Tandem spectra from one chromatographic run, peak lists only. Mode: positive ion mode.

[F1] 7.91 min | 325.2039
325.2056:43 215.0248:10 197.0150:8 187.2239:11 186.2252:100 184.2081:7

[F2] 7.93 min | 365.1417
365.1410:100 243.1030:3 85.0970:3

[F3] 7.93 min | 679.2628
677.4924:75 647.4229:1 395.3730:1 367.1498:3 366.1453:25 365.1419:100 339.1168:2 338.1141:11 337.1109:54 243.1019:1 184.0753:4

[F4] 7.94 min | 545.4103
545.4109:100 543.3781:1 543.3328:2 505.3415:2 447.2976:4 429.2866:2 390.2628:1 389.2558:2 338.1188:3 337.1101:19 331.2158:3 313.2029:2 255.1645:1 233.0823:3 177.1128:1 175.1342:2 165.0915:1 117.0919:2 87.0444:1

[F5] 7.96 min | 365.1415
365.1408:100 243.1019:8 179.0056:3 151.0990:3 105.0358:4

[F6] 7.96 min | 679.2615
677.4921:36 647.4257:2 367.1460:3 366.1455:22 365.1413:100 339.1167:1 338.1103:9 337.1099:47 184.0774:4 133.0901:2

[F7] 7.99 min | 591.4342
589.4376:43 430.3852:2 429.3791:4 413.3758:5 412.3723:35 411.3686:100 393.3570:2 81.0711:2

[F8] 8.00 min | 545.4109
545.4110:100 543.3927:1 447.3132:1 389.2604:1 338.1141:1 337.1088:7 233.0849:1 187.1569:1 165.0907:1 149.0631:1 133.0901:1 117.0928:1

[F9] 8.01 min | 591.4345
589.4364:20 430.3814:2 429.3793:3 413.3742:6 412.3723:32 411.3680:100 393.3578:2 157.1030:1 133.0882:1 81.0712:2

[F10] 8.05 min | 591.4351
591.4421:8 589.4372:100 588.3962:1 429.3778:3 413.3740:5 412.3724:31 411.3679:91 393.3594:2 333.2853:1 289.2490:1 275.2821:1 177.1117:1 135.1166:1 121.0641:1 109.1032:1 89.0625:1 81.0720:1

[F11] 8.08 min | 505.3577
505.3574:100 503.3877:5 503.3415:3 502.3851:19 502.3133:2 107.0464:2 101.0617:3

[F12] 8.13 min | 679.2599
677.4862:3 677.2513:1 514.4197:1 367.1481:3 366.1448:19 365.1414:100 339.1185:1 338.1126:8 337.1093:50 243.0992:1 184.0768:6

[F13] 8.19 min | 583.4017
583.4012:100 581.3942:2 581.3251:1 580.8926:1 580.3962:2 563.3815:1 558.0205:2 506.3488:1 505.3374:1 483.3756:1 447.3005:2 389.2577:1 371.2422:2 365.1370:1 337.1080:1 267.1597:1 233.1808:1 233.0786:1 175.1333:2 149.0624:1 125.0962:1 117.0944:1 89.0591:1

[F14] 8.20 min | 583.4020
583.4021:100 581.4072:2 581.3608:2 581.2828:1 580.8916:1 580.3882:2 563.3984:2 558.0210:2 505.3416:1 447.3034:3 389.2566:1 337.1100:3 313.2050:1 267.1605:4 183.1064:1 180.9940:2 175.1350:2 117.0929:4

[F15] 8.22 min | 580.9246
505.3391:1 505.2627:2 450.2076:2 449.1981:7 393.1382:7 389.2584:3 375.1249:7 365.1473:2 349.1775:2 347.1309:2 337.0735:4 320.0635:3 319.0630:16 293.1183:5 291.0670:4 281.0095:4 275.0739:3 265.0059:2 264.0002:9 262.9985:100 245.9913:1 244.9883:20 238.0620:1 237.0549:9 236.0088:2 235.0037:33 219.0086:11 216.9937:7 207.0057:1 199.0031:11 191.0120:3 188.9967:2 181.9959:2 180.9922:42 162.9822:9 152.9969:5

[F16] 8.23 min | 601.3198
601.3201:100 546.2610:4 545.2560:16 529.2524:1 528.2508:4 527.2455:16 501.2660:4 500.2532:2 499.2492:10 489.1920:1 472.1861:2 471.1818:10 445.2005:2 444.1905:1 443.1858:4 427.1922:1 425.1780:1 415.1169:1 397.1078:1 371.1270:1 369.1112:1 365.1404:2 333.1112:1 316.1055:5 315.1016:39 260.0384:1 259.0381:14 241.0271:1 233.0924:1 215.0477:1 213.0311:1 197.0812:1 180.0755:1 179.0703:11 177.0318:3 159.0208:1

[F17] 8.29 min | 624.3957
622.0369:100 558.0237:4 541.0157:1 540.0131:10 477.9961:4 475.9994:2 455.9945:2 415.9774:1 413.9821:1 393.9751:2 331.9576:1

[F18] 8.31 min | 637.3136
637.3143:36 583.2538:6 582.2539:32 581.2505:100 527.1922:2 526.1898:10 525.1871:34 470.1270:1 469.1243:5 449.1552:1 394.0939:6 393.0916:39 351.1770:1 338.0327:3 337.1090:2 337.0280:26 325.2060:2 295.1133:3 239.0494:5 189.1663:2 161.1370:1 147.1187:8 83.0518:1

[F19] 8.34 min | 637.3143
637.3137:41 635.4875:1 583.2590:6 582.2544:35 581.2503:100 527.1896:1 526.1902:10 525.1877:37 470.1245:1 469.1246:5 469.0702:1 411.1001:1 394.0928:7 393.0916:43 355.0408:1 338.1138:1 338.0318:3 337.1083:6 337.0283:33 325.2049:6 295.1137:4 260.9980:1 239.0487:4 163.0170:1 148.1215:2 147.1193:10 133.1012:1

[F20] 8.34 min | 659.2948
659.2951:100 657.4639:15 345.1837:3 261.1199:3

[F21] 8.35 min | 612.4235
612.4225:100 610.4063:2 610.3458:1 609.4315:5 609.3566:2 561.2535:2 431.1132:1 409.1295:2 389.2605:1 389.1751:3 337.1087:2 315.1010:4 313.2051:2 283.2716:2 269.1381:2 259.0390:1 237.0574:1 233.1774:1 199.0071:1 180.9922:3 179.0745:1 175.1341:2 152.9977:1 117.0923:2

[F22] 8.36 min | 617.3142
617.3145:75 615.4412:5 614.4280:4 613.9316:5 561.2511:9 558.0228:36 543.2397:8 540.0133:100 515.2454:4 477.9931:37 475.9985:28 457.9868:5 455.9937:18 415.9792:12 413.9836:12 395.9680:4 393.9764:22 391.9792:4 389.1727:6 373.9660:4 371.9721:3 353.9605:4 351.9656:8 333.1101:4 331.9579:12 331.0957:5 316.1029:5 315.1020:24 311.9536:3 309.9546:4 291.9410:7 289.9468:5 275.0309:7 269.1409:18 259.0368:11 179.0713:10

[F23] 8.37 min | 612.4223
612.4224:100 610.4102:1 610.3394:1 609.9238:1 609.4193:2 609.3568:1 561.2427:1 543.2445:2 505.3436:1 465.1889:1 447.3030:2 425.3498:1 409.1277:1 389.2545:2 389.1772:2 353.0651:1 351.1544:1 337.1081:1 331.2146:2 317.1767:1 315.1031:3 283.2673:1 275.0336:1 269.1393:3 259.0343:3 255.1611:1 233.1785:1 209.0603:1 199.0024:1 180.9937:6 179.0720:2 175.1347:3 173.0836:1 157.1052:1 117.0929:5

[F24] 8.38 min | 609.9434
608.4405:28 608.4036:20 607.4215:56 563.3907:26 505.3409:37 448.3016:20 447.2966:41 429.2891:33 417.2398:21 389.2528:46 337.1099:31 283.2671:56 265.1227:22 227.0997:19 209.0589:23 180.9931:74 175.1366:72 155.0703:37 133.0879:27 117.0921:100 99.0085:36

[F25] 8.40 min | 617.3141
617.3141:98 615.4490:5 614.4342:7 613.9280:10 613.4207:4 561.2514:10 558.0239:36 543.2443:9 540.0132:100 515.2399:4 477.9952:34 476.0014:19 457.9888:4 455.9918:14 415.9765:16 413.9779:16 395.9688:4 393.9741:22 389.1771:16 353.9627:6 352.9439:4 351.9601:5 351.1509:4 349.9695:4 333.1134:8 331.9568:12 331.0970:7 315.1022:31 291.9415:5 289.9460:5 275.0345:7 269.1390:22 259.0371:11 179.0706:8 167.0699:5 125.9924:4

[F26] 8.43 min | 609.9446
607.9147:24 607.4067:43 606.9051:31 606.4025:19 563.3797:32 505.3405:50 447.2985:51 389.2538:44 233.1765:37 186.1288:26 180.9922:31 175.1334:41 157.1055:57 117.0927:100 115.0769:28 81.0357:20

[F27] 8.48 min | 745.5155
745.5167:100 743.5160:2 743.4644:1 743.4199:1 742.5080:1 607.5184:2 605.5543:2 386.2820:3 385.2786:13 365.1357:1 364.2689:4 355.2824:1 337.1019:2 311.2870:2 310.2898:3 309.2901:1 279.2696:1 185.0801:2 184.0748:42 125.0040:1 121.1001:1 107.0858:1 97.0651:1 95.0879:1

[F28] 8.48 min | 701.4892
701.4894:100 699.4894:1 698.4548:1 365.1377:2 340.2962:1 339.2908:3 337.1101:1 335.2634:1 311.2894:2 310.2880:3 309.2816:2 266.2892:1 184.0762:6 177.1129:1 175.1357:1

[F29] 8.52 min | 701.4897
701.4893:100 699.4901:3 699.4289:2 407.0599:3 365.1413:5 340.3042:2 339.2951:10 337.1117:2 335.2633:2 310.2868:2 279.2720:2 221.1438:2 184.0756:19 163.0741:2 124.9971:1

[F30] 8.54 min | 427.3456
427.3445:100 425.5014:8 425.3488:4 424.4921:17 284.3366:4 180.9918:4 159.1173:4 152.9956:3 135.1182:5

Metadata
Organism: Homo sapiens
Mass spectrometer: maXis
Preparation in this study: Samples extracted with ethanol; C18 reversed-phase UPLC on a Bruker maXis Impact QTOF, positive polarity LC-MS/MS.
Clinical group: healthy late preterm infant
Material: oral cavity swab
Method: C18 RP-UPLC maXis Impact positive mode
MassIVE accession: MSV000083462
